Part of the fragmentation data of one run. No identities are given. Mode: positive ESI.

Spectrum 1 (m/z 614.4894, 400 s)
133.086:100 186.886:50 214.257:46 399.196:42 107.967:38 162.942:38 358.142:38 227.199:36 610.943:35 256.226:33 272.193:33 212.008:32 216.838:31 292.146:31 301.126:30 313.872:30 401.976:30 561.305:29

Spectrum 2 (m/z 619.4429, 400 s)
619.440:100 239.958:4 123.083:4 339.197:4 438.267:4 470.173:4 534.454:4 309.206:4 196.085:3 357.136:3 222.083:3 492.140:3 162.939:3 393.861:3 438.233:3 162.865:3 302.122:3 437.239:3

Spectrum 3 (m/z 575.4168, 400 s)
575.412:100 560.706:3 393.131:3 393.208:3 474.468:3 172.096:3 271.274:3 123.112:3 573.412:3 465.098:3 488.561:3 493.536:3 373.724:3 436.261:3 440.394:2 371.288:2 460.184:2 485.464:2

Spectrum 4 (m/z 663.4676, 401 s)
663.464:100 435.160:30 566.906:29 226.959:28 337.089:28 405.391:28 469.487:25 240.911:24 371.158:20 375.943:20 658.734:20 617.088:18 223.095:17 586.020:17 286.839:17 369.339:17 440.210:17 549.303:17

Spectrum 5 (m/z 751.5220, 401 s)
751.524:100 709.375:85 711.382:72 710.376:61 693.367:32 712.385:27 521.230:25 696.358:24 524.206:23 672.764:23 695.337:21 548.123:19 156.951:18 371.162:18 228.954:17 604.182:17 175.061:17 246.754:17

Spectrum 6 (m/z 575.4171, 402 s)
575.414:100 393.208:6 483.685:3 361.198:3 529.495:3 223.997:2 344.850:2 293.180:2 262.875:2 345.738:2 476.233:2 531.811:2 260.124:2 504.074:2 240.908:2 564.585:2 246.076:2 325.227:2

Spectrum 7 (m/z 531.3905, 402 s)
531.387:100 516.510:5 479.470:5 144.927:4 311.285:4 391.994:4 275.198:4 529.798:4 311.376:4 251.185:4 257.786:4 297.912:3 460.452:3 305.159:3 513.105:3 183.118:3 371.161:3 436.339:3

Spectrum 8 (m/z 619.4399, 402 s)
619.438:100 258.115:21 280.907:17 361.187:16 355.873:15 362.179:15 425.211:15 133.064:14 141.957:13 342.268:13 527.094:13 479.113:13 570.341:13 189.124:13 273.998:13 414.801:13 540.859:13 515.172:12

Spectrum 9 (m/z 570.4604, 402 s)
271.893:100 185.124:98 455.206:84 399.223:75 169.052:72 322.158:72 528.333:71 311.295:69 551.258:69 189.962:64 215.126:64 438.274:64 568.821:64 241.174:61 371.157:59 372.174:59 147.003:56 337.988:52

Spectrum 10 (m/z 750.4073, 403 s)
709.382:100 711.375:61 710.384:55 631.443:24 316.050:22 693.364:20 706.287:20 712.395:19 696.378:17 132.988:17 385.164:16 432.127:16 289.129:16 209.140:15 354.958:15 315.043:15 375.245:14 655.299:14

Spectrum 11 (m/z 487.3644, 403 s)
487.361:100 485.329:10 237.010:10 306.155:9 311.306:9 194.955:8 350.413:8 472.701:8 148.006:8 172.919:8 135.157:7 283.133:7 336.198:6 128.957:6 164.927:6 321.827:6 355.277:6 471.922:6

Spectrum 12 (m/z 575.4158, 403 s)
575.411:100 439.756:13 149.059:12 507.293:12 515.846:10 127.931:10 252.866:10 291.887:9 230.901:9 184.889:8 295.195:8 297.243:8 362.850:8 312.125:8 424.801:8 156.939:7 312.241:7 372.882:7

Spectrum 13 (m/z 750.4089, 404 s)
709.382:100 710.387:77 711.378:44 712.378:27 695.333:23 664.499:19 302.146:17 393.297:16 747.310:15 346.775:15 694.474:14 433.150:14 249.177:14 491.443:14 301.147:13 653.341:13 663.289:13 213.030:12

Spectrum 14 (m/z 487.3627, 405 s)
487.363:100 305.159:5 280.087:4 419.160:4 220.931:4 307.159:4 482.029:4 419.241:3 206.207:3 319.251:3 96.011:3 156.932:3 237.115:3 357.743:3 405.143:3 444.330:3 459.728:3 138.109:3

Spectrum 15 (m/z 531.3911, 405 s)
531.391:100 193.950:13 217.099:13 165.167:13 183.933:13 406.719:11 251.069:11 311.300:11 203.131:10 231.146:10 285.802:9 311.806:9 375.300:9 147.117:9 487.384:9 216.929:8 429.301:8 221.923:8

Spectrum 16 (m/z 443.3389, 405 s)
443.334:100 188.960:16 311.289:13 361.756:13 390.114:12 304.156:12 323.268:10 170.999:10 299.275:10 301.040:10 440.186:10 189.048:9 200.017:8 346.342:8 135.000:7 441.293:7 164.016:7 385.185:7

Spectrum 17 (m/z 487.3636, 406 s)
487.365:100 305.153:15 176.947:13 265.162:11 236.992:10 342.969:9 385.446:9 465.069:9 376.422:9 253.110:9 312.970:8 484.343:8 409.774:7 329.033:7 421.980:6 136.998:6 442.088:6 211.198:6

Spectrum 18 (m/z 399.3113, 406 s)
399.308:100 385.223:19 133.096:18 194.924:17 179.039:16 311.299:15 296.293:14 301.147:13 396.450:13 197.976:12 283.264:12 248.891:11 163.033:11 267.840:6 395.870:5

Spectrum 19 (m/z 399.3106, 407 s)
399.311:100 283.262:12 379.327:8 334.110:8 387.253:8 355.082:7 325.224:7 234.062:7 175.011:7 396.000:7 175.900:7 300.204:7 157.150:6 311.299:5 387.311:5 217.095:5 313.924:5 178.935:4

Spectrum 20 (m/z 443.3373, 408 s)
443.332:100 392.420:15 438.066:11 298.239:11 232.885:11 312.033:11 311.292:8 441.489:8 163.816:7 441.300:7 283.260:6 221.919:6 441.213:6 301.043:4

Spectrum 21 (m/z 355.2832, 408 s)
309.290:100 164.962:92 141.950:71 228.036:71 254.848:71 186.223:69 127.099:59

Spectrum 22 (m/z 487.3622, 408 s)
487.364:100 442.141:16 485.122:14 224.888:14 485.350:14 259.938:12 357.437:12 384.169:12 401.170:11 419.187:11 441.313:11 96.055:10 313.850:9 381.178:9 361.146:8 484.688:8 385.184:7 407.734:5

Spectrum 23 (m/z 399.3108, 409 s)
399.308:100 110.103:12 283.300:11 160.005:11 310.319:10 283.257:9 185.081:9 355.730:9 284.856:8 217.115:7 311.298:6 317.197:6 395.137:6 263.085:5 337.282:4 259.732:3 181.173:2 134.821:1

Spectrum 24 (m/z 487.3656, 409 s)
487.362:100 197.005:11 135.101:10 317.091:9 262.898:9 128.954:8 449.187:7 450.470:7 485.119:7 123.966:7 317.013:7 478.903:7 288.973:6 300.891:6 365.144:6 383.150:6 405.214:6 447.328:6

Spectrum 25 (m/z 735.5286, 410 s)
735.521:100 385.178:46 309.135:36 371.158:34 380.859:30 504.302:29 383.380:28 462.855:28 733.438:28 265.956:27 400.743:27 120.096:26 158.958:26 226.952:26 326.204:26 371.152:26 355.282:25 371.096:25

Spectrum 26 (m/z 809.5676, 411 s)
463.211:100 244.738:79 288.087:77 361.108:75 410.109:73 410.274:66 462.894:66 465.093:66 478.704:66 156.941:64 346.778:64 318.227:62 335.957:62 449.191:62 741.628:62 252.875:57 265.963:57 806.568:55

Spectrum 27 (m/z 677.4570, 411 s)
677.466:100 173.081:91 315.202:85 246.738:83 385.174:82 675.455:74 158.959:61 417.164:59 242.836:58 409.178:56 433.086:56 673.223:55 360.888:53 132.990:48 374.151:48 387.241:47 386.164:44 293.017:42

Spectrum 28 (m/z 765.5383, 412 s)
765.534:100 505.417:30 501.741:26 405.191:25 241.985:25 247.915:25 374.317:23 133.103:23 392.153:22 569.294:22 602.144:22 180.176:22 583.334:22 299.051:21 762.501:21 135.009:20 278.932:19 356.802:19

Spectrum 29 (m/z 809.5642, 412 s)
305.024:100 312.202:93 613.336:91 753.815:91 538.793:87 385.180:84 528.073:84 226.965:82 265.973:82 395.862:82 284.928:80 541.855:80 310.885:78 197.979:73 781.451:71 450.184:67 722.507:67 227.130:64

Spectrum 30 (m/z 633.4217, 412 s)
633.417:100 184.892:49 630.709:47 158.962:46 309.199:46 631.859:44 302.136:40 200.953:39 305.132:37 371.166:36 390.967:36 611.081:35 147.958:34 174.990:34 243.945:34 368.819:34 165.008:33 345.235:32

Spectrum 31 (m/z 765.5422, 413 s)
765.539:100 220.059:26 492.153:25 346.931:22 423.268:22 134.085:20 278.046:20 569.344:20 133.062:19 358.903:19 697.314:19 249.894:18 717.029:18 379.836:18 409.151:18 738.294:17 205.050:17 699.718:16

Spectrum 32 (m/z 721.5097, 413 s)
721.505:100 385.188:11 167.140:11 184.884:10 672.418:10 369.293:10 173.079:9 719.445:9 444.170:9 650.435:9 289.254:8 493.863:8 242.924:8 323.253:8 402.850:8 311.296:7 461.397:7 470.747:7

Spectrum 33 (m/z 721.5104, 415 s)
721.502:100 273.192:6 374.305:6 578.820:6 718.442:6 136.000:6 302.897:5 327.821:5 516.280:5 615.235:5 719.491:5 239.049:5 400.186:5 530.303:5 299.881:4 117.897:4 387.265:4 601.438:4

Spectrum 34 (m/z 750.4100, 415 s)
709.384:100 711.378:80 710.389:46 710.382:35 712.384:14 311.296:13 309.021:12 656.310:12 230.226:12 693.342:12 456.906:11 641.733:10 693.406:10 695.389:10 360.858:10 488.169:10 695.347:10 507.194:9

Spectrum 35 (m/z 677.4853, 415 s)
677.480:100 675.469:9 423.174:7 471.334:7 246.120:7 371.169:7 591.966:7 318.181:7 324.051:7 558.403:7 269.745:6 429.016:6 448.530:6 432.486:6 327.226:6 476.886:6 554.118:6 443.251:6

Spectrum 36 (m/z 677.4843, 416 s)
677.482:100 184.886:7 306.901:5 581.735:5 529.666:4 609.989:4 372.198:4 139.065:4 505.314:4 454.035:4 190.004:4 251.122:4 495.940:4 158.970:4 360.972:4 454.196:4 383.806:4 415.881:4

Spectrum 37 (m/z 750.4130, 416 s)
709.380:100 710.389:76 711.381:54 693.365:36 695.374:29 653.317:20 712.380:18 694.360:15 251.081:13 713.390:13 693.439:12 615.092:12 331.146:11 631.432:10 449.154:10 696.158:10 569.895:10 679.497:10

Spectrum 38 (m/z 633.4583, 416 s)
633.456:100 226.956:9 370.254:8 511.363:6 631.404:6 287.156:5 257.109:5 493.792:5 576.141:5 415.382:5 301.140:5 544.383:4 371.235:4 262.186:4 288.929:4 598.511:4 613.543:4 404.050:4

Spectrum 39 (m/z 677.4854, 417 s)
677.477:100 133.078:12 184.889:10 184.987:9 646.567:9 137.031:9 135.004:9 301.748:9 389.143:9 421.334:8 593.095:8 133.982:8 311.254:8 588.364:8 310.166:7 256.825:7 369.794:7 412.309:7

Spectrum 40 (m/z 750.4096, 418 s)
709.377:100 710.381:92 711.384:42 712.372:31 693.357:19 694.362:17 695.346:16 332.156:14 713.387:12 653.320:12 521.749:10 707.452:10 306.242:10 637.309:9 607.926:9 449.445:9 298.143:9 653.189:9

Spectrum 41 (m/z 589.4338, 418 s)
589.428:100 375.855:10 116.054:8 471.356:7 155.069:7 324.969:7 546.228:7 393.214:6 491.279:6 584.619:6 158.965:6 263.131:6 484.242:6 250.760:6 587.852:6 572.507:6 297.964:5 502.254:5

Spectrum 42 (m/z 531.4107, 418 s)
105.003:100 123.115:53 483.395:52 127.050:51 219.112:50 178.098:46 343.218:39 431.650:36 140.155:35 242.843:34 374.301:34 529.309:34 240.263:33 245.140:33 529.410:32 357.012:30 438.192:30 259.935:29

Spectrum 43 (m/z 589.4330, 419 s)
589.428:100 393.210:8 438.129:6 394.236:6 560.814:6 401.270:6 497.080:5 195.099:5 309.325:5 310.938:5 156.089:5 476.304:5 504.974:5 237.179:5 394.138:4 544.337:4 575.726:4 189.919:4

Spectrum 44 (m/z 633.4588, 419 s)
633.455:100 210.897:8 216.931:8 563.386:7 221.075:7 125.025:7 363.855:7 483.664:7 134.995:7 343.931:7 488.310:7 509.600:6 277.956:6 158.967:6 357.144:6 631.364:6 274.179:5 352.820:5

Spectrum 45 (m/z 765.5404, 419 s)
765.533:100 527.214:52 730.549:37 374.317:36 196.177:34 537.403:32 568.096:32 159.869:31 405.207:31 243.939:30 430.894:30 458.209:30 552.409:30 685.852:29 411.913:27 742.486:27 750.594:27 404.762:26

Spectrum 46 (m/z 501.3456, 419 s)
498.781:100 184.883:87 336.125:81 176.013:77 358.202:72 499.381:72 415.170:68 483.423:49 301.188:47 325.210:34 458.951:23 391.113:21 498.283:19

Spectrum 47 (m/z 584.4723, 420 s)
302.831:100 525.291:84 97.096:81 158.955:81 156.956:79 157.955:74 470.414:72 581.869:70 582.402:68 283.240:67 107.967:65 499.319:65 133.084:61 186.886:61 311.250:61 209.947:60 447.330:60 303.958:58

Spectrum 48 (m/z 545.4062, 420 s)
545.405:100 200.871:6 184.889:6 445.543:6 263.147:5 177.109:5 502.459:5 140.152:5 199.002:5 314.839:5 277.814:5 413.203:5 393.703:5 116.849:4 429.285:4 500.374:4 416.227:4 371.178:4

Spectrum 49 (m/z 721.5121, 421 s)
721.508:100 715.496:24 365.125:23 284.851:23 686.082:21 457.924:20 226.953:19 371.159:19 692.378:19 243.952:18 329.102:18 601.452:18 437.189:17 718.619:17 254.115:16 291.880:16 382.848:16 385.173:16

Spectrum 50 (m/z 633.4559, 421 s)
633.458:100 172.187:42 378.344:40 465.288:39 527.465:37 540.425:36 418.687:35 158.962:33 305.077:32 371.166:31 545.401:31 265.977:31 630.430:30 441.812:29 486.342:29 585.418:29 226.965:27 388.873:27

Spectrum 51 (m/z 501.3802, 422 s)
501.379:100 366.084:7 305.157:7 293.106:7 497.595:6 250.183:6 160.099:6 268.900:6 226.953:6 256.229:6 427.295:6 479.236:5 440.340:5 486.373:5 369.148:5 306.155:5 313.290:5 499.212:5

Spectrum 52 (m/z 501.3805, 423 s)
501.378:100 212.258:7 351.771:7 335.253:7 243.131:6 283.002:6 457.336:6 144.930:6 244.141:6 329.202:5 365.212:5 123.116:5 292.173:5 357.159:5 421.374:5 194.094:5 234.763:5 349.870:5

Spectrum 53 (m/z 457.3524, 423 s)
457.351:100 306.720:12 444.850:11 261.139:10 249.935:10 110.955:9 144.083:9 351.245:9 331.217:8 142.993:8 375.141:8 432.672:8 412.301:8 455.457:8 455.287:7 162.820:7 341.220:7 415.232:7

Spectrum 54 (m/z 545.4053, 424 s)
545.401:100 543.399:25 132.986:22 196.087:18 381.879:18 184.889:16 500.248:16 185.886:16 216.129:16 418.515:14 363.157:12 313.174:12 301.226:12 445.853:11 543.589:11 349.200:11 124.112:10 543.529:10

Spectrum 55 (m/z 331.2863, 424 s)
240.267:100 109.105:55 233.083:52 204.985:46 289.203:28 281.114:24 147.040:10

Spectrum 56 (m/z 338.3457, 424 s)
224.129:100 225.133:44 114.090:28 226.132:28 138.009:27 225.097:27 116.074:26 150.098:24 237.912:20 132.051:17 196.085:15 208.930:14 332.932:3

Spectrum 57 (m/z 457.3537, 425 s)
457.349:100 407.971:9 446.959:9 340.785:8 327.802:7 336.928:7 127.052:7 333.869:6 239.729:6 358.292:6 295.181:6 231.942:6 313.212:6 417.201:6 365.170:5 243.830:5 399.020:5 261.123:4

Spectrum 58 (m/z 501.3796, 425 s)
501.377:100 379.308:20 130.060:16 107.969:15 185.892:15 390.982:14 305.170:14 321.894:14 228.168:13 401.206:13 422.249:13 195.914:12 462.085:12 264.077:11 420.231:10 164.985:10 486.293:10 127.031:10

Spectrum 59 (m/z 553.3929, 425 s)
313.180:100 551.431:66 314.183:61 551.353:53 553.385:38 136.961:37 199.131:35 517.302:35 263.195:34 471.247:34 115.971:32 394.042:31 348.095:31 117.962:30 298.345:28 223.098:28 298.864:27 291.995:26

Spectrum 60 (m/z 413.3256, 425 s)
413.325:100 253.034:16 217.101:14 329.361:14 288.763:12 224.026:11 340.929:9 283.213:9 295.198:8 311.907:8 336.252:7 364.311:7 294.162:5 143.889:3 135.009:1

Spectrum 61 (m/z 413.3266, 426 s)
413.326:100 135.011:17 371.168:15 197.083:15 107.965:13 241.093:13 357.832:13 411.661:11 373.169:11 177.081:10 184.856:10 212.776:9 253.226:9 407.721:9 182.830:6 332.793:3 132.092:3

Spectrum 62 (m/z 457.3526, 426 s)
457.348:100 225.067:12 184.878:12 413.205:11 210.085:10 372.658:9 316.036:9 325.309:8 191.066:8 333.200:7 305.201:7 249.145:6 455.320:6 283.963:4 392.664:1

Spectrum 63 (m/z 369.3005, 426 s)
369.302:100 99.041:53 356.132:35 310.315:31 325.327:23 324.326:19

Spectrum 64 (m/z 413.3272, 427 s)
413.326:100 136.114:25 184.895:22 371.157:22 322.755:21 343.395:19 327.341:17 132.990:16 321.205:15 377.457:14 380.727:12 324.319:11 342.253:11 380.661:11 383.957:10 119.028:9 366.395:9 380.692:5

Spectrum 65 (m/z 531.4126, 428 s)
119.085:100 99.043:45 134.064:45 175.032:43 525.221:43 158.092:41 104.997:40 143.014:39 120.084:38 465.127:36 469.761:36 529.376:36 531.411:36 133.087:35 394.828:34 106.997:32 119.064:32 353.848:32

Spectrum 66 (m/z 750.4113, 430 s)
709.383:100 711.381:52 710.383:43 712.381:25 693.345:18 695.355:18 694.356:7 315.059:7 353.074:6 489.171:6 487.174:5 373.394:5 230.934:5 696.357:5 387.211:4 210.900:4 433.721:4 713.382:4

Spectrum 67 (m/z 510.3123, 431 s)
258.182:100 250.121:74 235.126:73 187.096:65 118.065:57 362.250:52 325.241:52 324.228:51 259.184:50 248.197:43 286.122:41 510.310:41 149.076:38 188.105:37 144.086:37 289.204:36 254.140:35 258.100:35

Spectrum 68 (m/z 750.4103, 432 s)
709.381:100 710.389:50 711.377:48 693.349:33 712.388:12 694.345:11 695.353:10 631.421:10 387.216:9 521.219:8 696.355:7 639.281:7 713.386:7 653.383:6 653.322:6 333.071:5 654.330:5 488.203:5

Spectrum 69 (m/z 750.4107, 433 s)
709.380:100 711.375:53 710.382:52 693.353:25 712.376:23 694.351:17 696.354:12 695.352:10 331.149:7 353.086:7 713.371:7 655.304:6 653.330:6 521.209:6 631.407:5 387.208:5 637.274:5 471.162:5

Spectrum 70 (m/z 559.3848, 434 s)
559.377:100 311.214:34 411.928:30 556.320:30 225.886:28 266.287:27 344.052:27 183.147:27 346.937:25 128.954:23 173.078:23 242.914:23 226.952:22 525.837:22 557.152:22 557.296:22 294.141:22 271.096:21

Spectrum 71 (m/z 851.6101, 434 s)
851.603:100 537.390:64 456.165:57 158.962:53 538.398:53 231.127:52 441.166:49 448.752:49 159.967:47 374.127:45 604.685:44 455.307:43 479.226:43 528.836:43 311.931:42 313.181:42 357.162:42 265.963:41

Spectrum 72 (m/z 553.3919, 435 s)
313.181:100 550.628:53 482.736:49 183.126:47 369.220:44 313.216:36 512.091:33 265.892:32 314.185:30 376.317:30 183.172:29 250.202:29 551.633:29 156.074:27 401.210:27 504.110:27 551.445:27 520.721:26

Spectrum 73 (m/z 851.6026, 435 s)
851.598:100 550.333:32 175.138:29 429.750:27 291.883:27 525.825:26 581.931:26 129.992:26 153.174:26 446.723:24 849.669:24 626.651:24 537.476:23 133.096:22 553.382:22 569.809:22 273.198:21 589.725:21

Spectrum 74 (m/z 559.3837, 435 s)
559.384:100 197.086:37 513.371:36 557.408:35 142.936:31 415.304:29 385.183:28 394.991:28 332.257:26 342.850:26 212.159:26 332.101:23 499.789:23 461.285:22 427.315:21 192.083:15 250.164:15 281.297:15

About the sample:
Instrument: maXis
Material: natural product library compound MLS000737867
Run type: standard
Method: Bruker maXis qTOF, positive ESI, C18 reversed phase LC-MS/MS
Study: NIH Natural Products Library
